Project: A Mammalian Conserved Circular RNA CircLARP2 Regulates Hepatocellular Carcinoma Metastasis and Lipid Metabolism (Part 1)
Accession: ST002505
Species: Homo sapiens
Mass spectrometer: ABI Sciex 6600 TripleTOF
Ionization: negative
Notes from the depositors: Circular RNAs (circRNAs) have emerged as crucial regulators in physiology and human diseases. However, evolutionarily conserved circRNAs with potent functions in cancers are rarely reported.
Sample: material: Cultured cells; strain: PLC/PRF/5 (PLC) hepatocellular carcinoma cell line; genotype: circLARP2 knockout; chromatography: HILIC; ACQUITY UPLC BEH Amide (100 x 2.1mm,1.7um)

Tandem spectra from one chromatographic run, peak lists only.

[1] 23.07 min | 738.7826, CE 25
# m/e	rel_int
77.9402	30
112.9851	100
174.9561	43
215.0568	78
221.7635	33
264.2404	35
304.9145	40
316.1390	33
334.7759	32
398.8469	36
398.9150	40
534.8293	31
667.1270	33

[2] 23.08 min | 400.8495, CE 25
# m/e	rel_int
93.0231	22
112.9849	100
226.8862	20
248.9033	58
264.8754	36
264.9387	58
270.8889	23
313.0993	37
331.1109	85
357.0904	63

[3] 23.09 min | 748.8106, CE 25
# m/e	rel_int
112.9851	40
174.9562	18
199.9133	14
278.9157	38
299.3460	15
408.8741	100
476.8629	63

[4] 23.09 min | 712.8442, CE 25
# m/e	rel_int
112.9853	16
123.8436	6
174.9561	19
242.9431	7
304.9152	100
318.2267	7
372.9037	19
419.2338	5
440.8297	16
440.8943	10
508.8187	15
576.8196	6
615.8239	6

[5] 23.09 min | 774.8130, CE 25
# m/e	rel_int
112.9848	50
174.9557	41
187.9461	15
214.0723	50
272.7222	17
301.9493	18
304.9163	100
434.8748	100

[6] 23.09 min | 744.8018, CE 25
# m/e	rel_int
75.0059	34
91.9429	39
112.9851	100
174.9548	56
278.9139	38
304.9146	41
390.9115	38
404.8650	76
472.8526	73
540.8359	47

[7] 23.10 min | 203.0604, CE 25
# m/e	rel_int
114.9380	5
115.9207	1
118.9657	9
133.0181	1
146.9612	2
156.9991	4
158.9980	6
161.0130	100
175.0654	2
201.0453	3
203.0603	25

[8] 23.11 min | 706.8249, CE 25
# m/e	rel_int
94.0824	7
102.0397	7
112.9851	27
174.9565	29
214.2609	12
304.9153	100
330.7560	7
418.9200	7
434.8737	99
490.6588	8
502.8715	9

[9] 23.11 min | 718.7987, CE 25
# m/e	rel_int
77.0115	29
112.9851	81
174.9557	98
214.8717	60
223.9913	23
242.9442	100
304.9141	48
378.8599	50
446.8492	83
514.8351	48

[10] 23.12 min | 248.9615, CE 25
# m/e	rel_int
112.9850	100
136.9327	2
152.9170	2
180.9099	56
180.9730	3
198.9220	5
204.8993	1
213.8550	3
220.9061	2

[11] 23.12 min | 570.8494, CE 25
# m/e	rel_int
75.0695	2
78.0479	3
112.9846	3
136.1640	2
174.9559	36
214.1925	9
304.9151	100
366.8961	3
420.8987	3
434.8743	33
440.8263	3
467.6628	3

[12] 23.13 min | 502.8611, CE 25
# m/e	rel_int
89.8955	3
112.9846	3
174.9561	48
178.9521	3
249.7792	3
304.9151	100
366.9002	5
434.8732	14
454.9258	4

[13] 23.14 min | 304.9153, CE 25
# m/e	rel_int
146.9608	17
174.9560	100
248.9242	1
276.9200	1
304.9155	4

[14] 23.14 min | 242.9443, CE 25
# m/e	rel_int
146.9608	25
148.9562	1
174.9559	100

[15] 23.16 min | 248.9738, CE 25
# m/e	rel_int
112.9849	89
136.9321	2
152.9171	2
180.9099	48
180.9729	3
198.9220	5
213.8078	2
220.9089	1
248.9740	100

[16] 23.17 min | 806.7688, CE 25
# m/e	rel_int
112.9851	100
170.0953	69
174.9566	95
220.1156	63
349.7757	71
567.5473	62
695.7415	60

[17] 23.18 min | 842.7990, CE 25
# m/e	rel_int
112.9850	59
145.9268	22
174.9571	28
213.1195	24
304.9158	75
430.2166	25
434.8752	100
502.8723	28

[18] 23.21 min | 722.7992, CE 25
# m/e	rel_int
112.9852	63
174.9566	40
304.9149	100
322.9204	22
382.8742	42
450.8648	45
453.0516	20

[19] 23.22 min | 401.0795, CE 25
# m/e	rel_int
84.0223	21
111.9880	16
112.9851	92
134.8532	18
164.1470	15
174.9562	43
196.8862	23
248.9033	36
263.1220	20
264.8757	30
264.9381	55
270.8907	17
295.0960	18
313.0998	44
331.1105	100
333.0040	30
357.0904	72

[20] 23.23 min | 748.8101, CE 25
# m/e	rel_int
102.9561	19
112.9849	45
156.9917	15
170.1011	15
174.9553	16
180.9735	18
240.1890	20
278.9154	27
297.6760	15
301.9067	31
304.9160	23
408.8765	100
476.8637	61

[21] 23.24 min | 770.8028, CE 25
# m/e	rel_int
112.9848	65
294.8884	37
304.9158	100
384.8962	34
397.4228	31
423.4434	38
430.8725	36
576.9054	31
635.0848	37

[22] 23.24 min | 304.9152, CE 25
# m/e	rel_int
146.9608	17
174.9559	100
248.9253	1
276.9200	1
304.9148	3

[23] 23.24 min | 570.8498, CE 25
# m/e	rel_int
174.9558	30
186.1328	3
214.1910	8
298.8844	3
304.9151	100
434.8745	26

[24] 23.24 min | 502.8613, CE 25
# m/e	rel_int
146.9606	4
174.9560	43
213.9288	9
298.8810	3
304.9148	100
366.8975	3
434.8737	10

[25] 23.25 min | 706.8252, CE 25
# m/e	rel_int
112.9851	23
174.9556	19
213.9130	25
277.8475	8
304.9143	100
366.8996	8
385.1834	8
434.8735	83
440.4717	8

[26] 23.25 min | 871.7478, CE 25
# m/e	rel_int
112.9850	86
174.9557	100
255.1308	73
334.6659	70
396.1797	70

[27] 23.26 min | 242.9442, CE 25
# m/e	rel_int
146.9608	26
148.9561	1
174.9559	100

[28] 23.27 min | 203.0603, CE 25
# m/e	rel_int
114.9381	6
118.9657	11
146.9604	2
156.9991	4
158.9974	4
161.0129	100
175.0659	2
184.9500	1
189.0098	1
201.0452	2
203.0602	23

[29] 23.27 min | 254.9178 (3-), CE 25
# m/e	rel_int
87.8432	2
101.8144	2
102.9564	4
111.5379	3
123.4326	3
135.3427	2
158.9510	2
162.3612	3
182.7664	3
186.9299	100
213.6787	4
213.7022	5
254.9162	3
418.8958	3

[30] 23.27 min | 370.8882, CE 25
# m/e	rel_int
117.8995	12
142.1125	13
166.9240	100
174.9559	68
215.9146	18
234.9135	24
273.9515	14
302.8402	13

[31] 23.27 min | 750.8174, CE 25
# m/e	rel_int
112.9851	100
217.9048	64
294.8828	31
410.8836	80
478.8690	47
586.7002	40

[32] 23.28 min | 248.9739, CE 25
# m/e	rel_int
112.9849	83
136.9104	1
136.9316	1
152.9169	1
180.9126	38
180.9728	3
198.9243	3
248.9740	100

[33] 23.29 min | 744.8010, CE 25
# m/e	rel_int
102.9561	33
112.9850	100
174.9557	32
278.9161	33
472.8507	48
525.2671	28
540.8397	42

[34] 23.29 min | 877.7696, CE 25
# m/e	rel_int
95.2333	66
105.7120	62
112.9853	100
123.1059	56
190.7299	67

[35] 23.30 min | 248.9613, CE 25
# m/e	rel_int
112.9849	100
136.9316	2
152.9177	2
154.9737	1
180.9124	43
180.9236	13
180.9730	3
198.9236	3

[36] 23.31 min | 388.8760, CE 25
# m/e	rel_int
146.9610	8
174.9560	100
182.9535	6
252.9118	8
276.8985	11

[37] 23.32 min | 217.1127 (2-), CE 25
# m/e	rel_int
75.7060	4
87.0078	9
96.9593	25
98.5821	5
120.9618	5
127.8698	20
133.0180	13
146.9607	32
148.9487	20
148.9570	25
159.8600	20
170.8833	19
175.0651	100
200.8823	6
214.8062	12
217.1124	28

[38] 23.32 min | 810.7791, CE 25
# m/e	rel_int
112.9845	70
174.9556	38
301.9025	48
375.6603	27
408.8760	52
431.8223	29
538.8320	100
585.8919	27
637.6760	29
693.7696	32

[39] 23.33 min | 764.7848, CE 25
# m/e	rel_int
102.9564	32
111.9636	28
112.9853	100
174.9565	46
186.2258	36
191.2381	34
225.9342	42
244.9662	34
288.9366	43
424.8446	33
615.5910	38

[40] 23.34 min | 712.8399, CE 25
# m/e	rel_int
102.9560	7
112.9850	18
174.9553	19
216.8735	8
304.9149	100
372.9028	18
398.0877	6
416.8042	6
440.8296	15
440.8957	7
